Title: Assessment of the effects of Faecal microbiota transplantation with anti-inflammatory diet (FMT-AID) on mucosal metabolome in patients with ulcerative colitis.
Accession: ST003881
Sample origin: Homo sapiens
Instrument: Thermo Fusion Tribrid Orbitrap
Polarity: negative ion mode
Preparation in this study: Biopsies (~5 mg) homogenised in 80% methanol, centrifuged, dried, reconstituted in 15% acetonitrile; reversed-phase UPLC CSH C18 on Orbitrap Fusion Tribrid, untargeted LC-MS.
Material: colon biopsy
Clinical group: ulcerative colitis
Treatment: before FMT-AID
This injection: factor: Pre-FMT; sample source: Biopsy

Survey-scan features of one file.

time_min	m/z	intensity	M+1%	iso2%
5.02	244.1304	1.2e4	-	-
5.02	147.0661	1.2e4	-	-
5.02	369.8611	9.0e3	-	-
5.02	650.0524	8.6e3	-	-
5.02	135.9019	8.3e3	-	-
5.02	610.0596	7.7e3	-	-
5.02	100.0038	7.2e3	-	-
5.05	303.9137	3.6e4	-	-
5.05	314.1724	3.1e4	-	-
5.05	184.9159	2.8e4	-	-
5.05	371.9011	2.1e4	-	-
5.05	627.1340	1.7e4	-	-
5.05	342.1495	1.6e4	-	-
5.05	374.1722	1.5e4	-	-
5.05	291.8838	1.1e4	-	-
5.05	610.0922	1.0e4	-	-
5.05	384.9356	1.0e4	-	-
5.05	301.1520	9.9e3	-	-
5.05	421.8837	9.1e3	-	-
5.08	549.0879	1.0e5	19	-
5.08	657.3219	5.0e4	26	-
5.08	314.1360	4.5e4	-	-
5.08	424.2204	3.3e4	-	-
5.08	430.2310	3.0e4	-	-
5.08	353.8961	2.2e4	-	-
5.08	275.8799	2.1e4	-	-
5.08	196.9855	2.0e4	-	-
5.08	371.1938	1.9e4	-	-
5.08	151.0226	1.2e4	-	-
5.08	197.9024	1.2e4	-	-
5.08	385.8738	9.9e3	-	-
5.08	237.9304	9.5e3	-	-
5.08	286.9700	8.3e3	-	-
5.08	232.9446	7.7e3	-	-
5.08	410.0472	7.4e3	-	-
5.11	727.4002	5.7e4	38	-
5.11	146.9232	3.3e4	-	-
5.11	498.2685	3.0e4	-	-
5.11	779.3592	2.2e4	-	-
5.11	274.1410	1.5e4	-	-
5.11	284.1618	1.4e4	-	-
5.11	91.0138	1.3e4	-	-
5.11	258.1461	1.2e4	-	-
5.11	330.1673	1.1e4	-	-
5.11	422.1685	8.7e3	-	-
5.11	446.5735	8.7e3	-	-
5.11	282.0362	8.4e3	-	-
5.11	252.9036	7.8e3	-	-
5.11	112.9722	7.8e3	-	-
5.14	335.8911	5.7e4	-	-
5.14	318.1131	4.3e4	-	-
5.14	322.1410	2.9e4	-	-
5.14	269.1145	2.5e4	-	-
5.14	253.1195	2.4e4	-	-
5.14	315.1676	2.2e4	-	-
5.14	562.2270	2.1e4	-	-
5.14	406.1623	2.0e4	-	-
5.14	446.9060	1.5e4	-	-
5.14	341.1832	1.3e4	-	-
5.14	465.0854	1.1e4	-	-
5.17	251.1039	4.5e4	-	-
5.17	189.0768	2.9e4	-	-
5.17	222.9848	2.0e4	-	-
5.17	307.8907	1.9e4	-	-
5.17	392.1578	1.9e4	-	-
5.17	154.0509	1.6e4	-	-
5.17	318.1672	1.5e4	-	-
5.17	199.0248	1.2e4	-	-
5.17	208.9345	1.0e4	-	-
5.17	299.9193	8.4e3	-	-
5.17	238.9318	8.2e3	-	-
5.17	359.8712	8.0e3	-	-
5.17	237.9078	7.9e3	-	-
5.20	288.1567	1.3e5	15	-
5.20	176.0386	1.1e5	-	-
5.20	583.2737	4.2e4	-	-
5.20	449.1794	2.2e4	-	-
5.20	414.1997	2.2e4	-	-
5.20	278.1148	1.3e4	-	-
5.20	485.3096	1.3e4	-	-
5.20	385.2095	1.2e4	-	-
5.20	209.9269	1.1e4	-	-
5.20	588.0755	9.9e3	-	-
5.23	149.0277	8.1e4	-	-
5.23	373.1731	5.1e4	-	-
5.23	589.1140	3.3e4	-	-
5.23	296.1254	2.6e4	-	-
5.23	335.1364	1.8e4	-	-
5.23	332.1293	1.2e4	-	-
5.23	183.0662	9.8e3	-	-
5.23	73.0293	7.9e3	-	-
5.23	127.0035	7.5e3	-	-
5.23	240.9030	7.4e3	-	-
5.26	482.2163	5.3e4	31	-
5.26	364.1533	5.2e4	-	-
5.26	450.0886	3.2e4	-	-
5.26	668.0960	2.4e4	-	-
5.26	298.1775	1.9e4	-	-
5.26	689.0744	1.4e4	-	-
5.26	365.1468	1.3e4	-	-
5.26	342.1673	1.2e4	-	-
5.26	461.5938	8.4e3	-	-
5.26	171.9469	8.1e3	-	-
5.29	185.0431	1.1e5	-	-
5.29	202.0333	3.7e4	-	-
5.29	247.0138	3.1e4	-	-
5.29	316.1516	2.5e4	-	-
5.29	395.1574	2.3e4	-	-
5.29	308.1254	2.1e4	-	-
5.29	403.1837	1.5e4	-	-
5.29	439.2200	1.4e4	-	-
5.29	254.9171	1.2e4	-	-
5.29	162.9336	1.1e4	-	-
5.29	458.2258	9.7e3	-	-
5.29	118.0508	7.7e3	-	-
5.31	346.1621	5.6e4	-	-
5.31	91.0117	3.8e4	-	-
5.31	221.0932	3.4e4	-	-
5.31	324.1931	3.1e4	-	-
5.31	245.1144	2.2e4	-	-
5.31	328.1516	2.2e4	-	-
5.31	356.1452	1.6e4	-	-
5.31	375.8781	1.3e4	-	-
5.31	598.3324	1.2e4	-	-
5.31	329.1834	1.1e4	-	-
5.34	144.0665	7.5e4	-	-
5.34	229.1558	2.0e4	-	-
5.34	355.1990	1.5e4	-	-
5.34	167.0328	1.5e4	-	-
5.34	359.1938	1.2e4	-	-
5.34	612.1214	1.1e4	-	-
5.34	175.0612	7.9e3	-	-
5.37	298.1410	1.0e5	-	-
5.37	394.0107	4.9e4	-	-
5.37	90.9938	4.2e4	-	-
5.37	495.2575	2.9e4	-	-
5.37	469.0155	1.9e4	-	-
5.37	351.0134	1.9e4	-	-
5.37	251.1138	1.7e4	-	-
5.37	154.9750	1.6e4	-	-
5.37	629.0740	1.6e4	-	-
5.37	338.1362	1.5e4	-	-
5.37	259.9338	8.2e3	-	-
5.37	160.0437	8.0e3	-	-
5.40	333.0408	1.2e5	-	-
5.40	667.0925	9.7e4	-	-
5.40	348.0052	4.5e4	-	-
5.40	401.0282	4.2e4	-	-
5.40	407.0451	2.8e4	-	-
5.40	235.1089	2.5e4	-	-
5.40	393.1782	2.3e4	-	-
5.40	387.1888	2.0e4	-	-
5.40	224.0202	9.1e3	-	-
5.40	457.0470	8.3e3	-	-
5.40	172.0615	7.2e3	-	-
5.43	456.2103	4.2e4	-	-
5.43	583.3603	3.8e4	-	-
5.43	284.1618	1.4e4	-	-
5.43	466.1944	1.3e4	-	-
5.43	89.0338	1.1e4	-	-
5.43	469.5913	8.7e3	-	-
5.46	277.0654	8.3e4	17	-
5.46	90.9941	4.6e4	-	-
5.46	297.1557	2.8e4	-	-
5.46	464.2153	2.2e4	-	-
5.46	89.0256	1.9e4	-	-
5.46	278.1148	1.3e4	-	-
5.46	306.0768	1.1e4	-	-
5.46	258.1461	1.0e4	-	-
5.46	173.0091	9.8e3	-	-
5.46	103.0035	8.5e3	-	-
5.46	112.9724	8.3e3	-	-
5.46	116.9145	8.1e3	-	-
5.49	272.1618	6.6e4	-	-
5.49	295.1277	3.5e4	-	-
5.49	259.0759	3.4e4	-	-
5.49	328.1880	3.1e4	-	-
5.49	366.1309	1.7e4	-	-
5.49	89.0151	1.4e4	-	-
5.52	400.1979	1.2e5	16	-
5.52	628.0703	8.0e4	-	-
5.52	240.9943	7.5e4	-	-
5.52	732.2887	4.9e4	-	-
5.52	227.1038	3.9e4	-	-
5.52	195.0525	2.9e4	-	-
5.52	393.1418	2.8e4	-	-
5.52	302.1360	2.8e4	-	-
5.52	541.2994	2.7e4	-	-
5.52	331.0608	2.6e4	-	-
5.52	513.3409	2.6e4	-	-
5.52	381.2145	2.2e4	-	-
5.52	422.1800	1.9e4	-	-
5.52	468.3194	1.4e4	-	-
5.52	308.1254	1.4e4	-	-
5.52	405.1781	1.1e4	-	-
5.55	249.0382	4.3e4	-	-
5.55	295.1400	3.1e4	-	-
5.55	566.2082	2.7e4	-	-
5.55	90.9958	1.6e4	-	-
5.55	293.1145	1.3e4	-	-
5.55	385.2095	1.2e4	-	-
5.55	649.0819	1.2e4	-	-
5.55	412.2206	1.0e4	-	-
5.55	416.2154	1.0e4	-	-
5.55	188.0929	9.0e3	-	-
5.55	115.0035	7.8e3	-	-
5.55	254.9818	7.5e3	-	-
5.55	150.9825	7.4e3	-	-
5.58	208.0616	4.8e4	-	-
5.58	219.0511	4.4e4	-	-
5.58	330.1673	4.0e4	-	-
5.58	279.0988	3.1e4	-	-
5.58	127.0399	2.0e4	-	-
5.58	218.9824	1.9e4	-	-
5.58	196.9854	1.8e4	-	-
5.58	356.1829	1.8e4	-	-
5.58	319.0970	1.7e4	-	-
5.58	272.9674	1.6e4	-	-
5.58	291.0447	1.3e4	-	-
5.58	374.1571	1.2e4	-	-
5.58	201.0769	1.2e4	-	-
5.58	176.0353	1.2e4	-	-
5.58	174.9604	7.4e3	-	-
5.61	157.0505	3.4e4	-	-
5.61	302.1724	3.2e4	-	-
5.61	143.0349	2.6e4	-	-
5.61	99.0450	2.0e4	-	-
5.61	161.0818	1.8e4	-	-
5.61	89.0254	1.8e4	-	-
5.61	485.5633	1.0e4	-	-
5.61	576.2316	9.4e3	-	-
5.61	442.2309	9.1e3	-	-
5.61	139.0035	8.7e3	-	-
5.64	275.0321	6.0e4	-	-
5.64	142.0508	4.9e4	-	-
5.64	320.0125	2.8e4	-	-
5.64	148.0436	2.4e4	-	-
5.64	326.0294	2.3e4	-	-
5.64	289.9798	2.0e4	-	-
5.64	523.2159	2.0e4	-	-
5.64	312.1931	1.5e4	-	-
5.64	388.1728	1.3e4	-	-
5.64	242.1763	1.1e4	-	-
5.64	90.9954	9.7e3	-	-
5.64	142.9289	9.2e3	-	-
5.64	157.0869	8.5e3	-	-
5.64	101.0606	8.3e3	-	-
5.64	347.0400	7.2e3	-	-
5.67	91.0133	4.0e4	-	-
5.67	192.0302	3.9e4	-	-
5.67	188.0353	2.5e4	-	-
5.67	162.9337	1.2e4	-	-
5.67	174.0196	1.1e4	-	-
5.70	227.0562	3.6e4	-	-
5.70	229.1558	3.2e4	-	-
5.70	137.0607	3.0e4	-	-
5.70	626.3638	2.2e4	-	-
5.70	291.0989	2.0e4	-	-
5.70	428.2880	2.0e4	-	-
5.70	427.2201	1.5e4	-	-
5.70	183.0299	9.7e3	-	-
5.70	286.1775	7.7e3	-	-
5.70	174.9604	7.6e3	-	-
5.73	126.9049	4.0e4	-	-
5.73	314.1724	3.7e4	-	-
5.73	360.1779	1.9e4	-	-
5.73	359.1939	1.8e4	-	-
5.73	222.0773	1.4e4	-	-
5.73	431.1787	1.3e4	-	-
5.73	646.2989	1.1e4	-	-
5.73	320.8865	8.1e3	-	-
5.73	146.0246	7.9e3	-	-
5.76	220.0616	5.6e4	-	-
5.76	259.1301	5.3e4	-	-
5.76	284.1618	3.9e4	-	-
5.76	292.1305	2.7e4	-	-
5.76	179.0577	2.6e4	-	-
5.76	322.1410	2.2e4	-	-
5.76	508.2051	2.2e4	-	-
5.76	176.9603	1.6e4	-	-
5.76	73.0293	9.7e3	-	-
5.76	237.9305	9.2e3	-	-
5.76	359.8712	8.2e3	-	-
5.79	158.0822	8.6e4	-	-
5.79	582.1915	3.6e4	-	-
5.79	568.7729	3.3e4	-	-
5.79	322.0027	2.3e4	-	-
5.79	283.0574	1.5e4	-	-
5.79	444.2102	1.0e4	-	-
5.79	446.5737	9.7e3	-	-
5.82	178.9777	5.8e4	-	-
5.82	206.0459	3.6e4	-	-
5.82	258.0385	3.6e4	-	-
5.82	209.0667	3.0e4	-	-
5.82	584.3782	1.8e4	-	-
5.82	234.0409	1.7e4	-	-
5.85	380.1465	3.5e4	-	-
5.85	350.1359	2.7e4	-	-
5.85	577.2632	1.3e4	-	-
5.85	193.9519	1.2e4	-	-
5.85	394.1386	1.1e4	-	-
5.88	146.9611	4.7e4	-	-
5.88	403.2201	4.0e4	-	-
5.88	624.2639	3.3e4	-	-
5.88	458.2259	1.4e4	-	-
5.88	174.0560	1.2e4	-	-
5.88	383.2302	8.7e3	-	-
5.88	443.8655	7.2e3	-	-
5.88	156.8948	7.2e3	-	-
5.91	681.2854	1.1e5	29	-
5.91	410.1571	9.3e4	-	-
5.91	202.0180	7.4e4	-	-
5.91	91.0129	4.2e4	-	-
5.91	684.3040	4.2e4	-	-
5.91	465.5830	2.8e4	-	-
5.91	446.0721	2.5e4	-	-
5.91	284.9913	2.1e4	-	-
5.91	328.1881	2.0e4	-	-
5.91	119.9468	1.7e4	-	-
5.91	229.8743	1.7e4	-	-
5.91	484.2028	1.7e4	-	-
5.91	373.2094	1.5e4	-	-
5.91	243.9470	1.4e4	-	-
5.91	246.9681	1.3e4	-	-
5.91	656.3631	1.2e4	-	-
5.91	344.1829	1.1e4	-	-
5.91	194.9899	9.6e3	-	-
5.91	270.0056	8.2e3	-	-
5.91	116.9421	7.9e3	-	-
5.91	421.8836	7.2e3	-	-
5.94	515.2838	7.0e4	20	-
5.94	341.1832	1.2e4	-	-
5.94	401.2045	9.1e3	-	-
5.94	116.9315	8.5e3	-	-
5.94	163.9413	8.0e3	-	-
5.94	458.0875	7.8e3	-	-
5.97	138.0559	1.1e5	-	-
5.97	342.1673	2.7e4	-	-
5.97	93.0344	2.6e4	-	-
5.97	648.3005	1.7e4	-	-
5.97	627.1221	1.6e4	-	-
5.97	601.3358	1.3e4	-	-
5.97	324.1930	1.3e4	-	-
5.97	470.2622	1.1e4	-	-
5.97	286.9957	8.3e3	-	-
6.00	402.1785	6.3e4	20	-
6.00	182.0458	4.5e4	-	-
6.00	281.1120	4.3e4	-	-
6.00	324.0373	1.5e4	-	-
6.00	661.3194	1.5e4	-	-
6.00	472.2415	1.5e4	-	-
6.00	576.2428	1.4e4	-	-
6.00	527.2126	1.3e4	-	-
6.00	328.1515	1.1e4	-	-
6.00	156.0301	9.2e3	-	-
6.00	411.2252	8.9e3	-	-
6.03	146.9232	3.1e4	-	-
6.03	701.4208	1.6e4	-	-
6.03	466.0847	9.9e3	-	-
6.03	85.0293	7.7e3	-	-
6.06	276.0879	5.7e4	-	-
6.06	90.9940	4.4e4	-	-
6.06	180.0302	4.3e4	-	-
6.06	660.2751	3.1e4	-	-
6.06	215.0827	3.1e4	-	-
6.06	735.3327	1.1e4	-	-
6.06	371.1938	1.1e4	-	-
6.06	306.1462	9.8e3	-	-
6.06	187.9418	8.3e3	-	-
6.09	289.0654	5.1e4	-	-
6.09	166.9985	4.3e4	-	-
6.09	603.2538	1.5e4	-	-
6.09	189.0769	8.7e3	-	-
6.09	379.0505	8.5e3	-	-
6.09	418.0970	8.1e3	-	-
6.09	112.0038	7.6e3	-	-
6.09	73.9704	7.6e3	-	-
6.09	105.0191	7.3e3	-	-
6.09	294.9538	7.1e3	-	-
6.11	91.0131	3.5e4	-	-
6.11	565.0481	3.3e4	-	-
6.11	178.9490	2.6e4	-	-
6.11	529.2631	2.5e4	-	-
6.11	573.2319	2.1e4	-	-
6.11	125.0243	1.9e4	-	-
6.11	325.8623	1.7e4	-	-
6.11	394.1622	1.6e4	-	-
6.11	426.5610	1.4e4	-	-
6.11	222.9502	1.1e4	-	-
6.11	428.2881	8.8e3	-	-
6.11	442.2787	8.6e3	-	-
6.11	254.9818	8.5e3	-	-
6.11	221.0820	7.7e3	-	-
6.14	220.0649	1.2e5	-	-
6.14	248.9606	9.0e4	-	-
6.14	304.9141	5.4e4	-	-
6.14	157.0118	5.1e4	-	-
6.14	378.9186	4.9e4	-	-
6.14	102.9566	4.8e4	-	-
6.14	206.9727	3.6e4	-	-
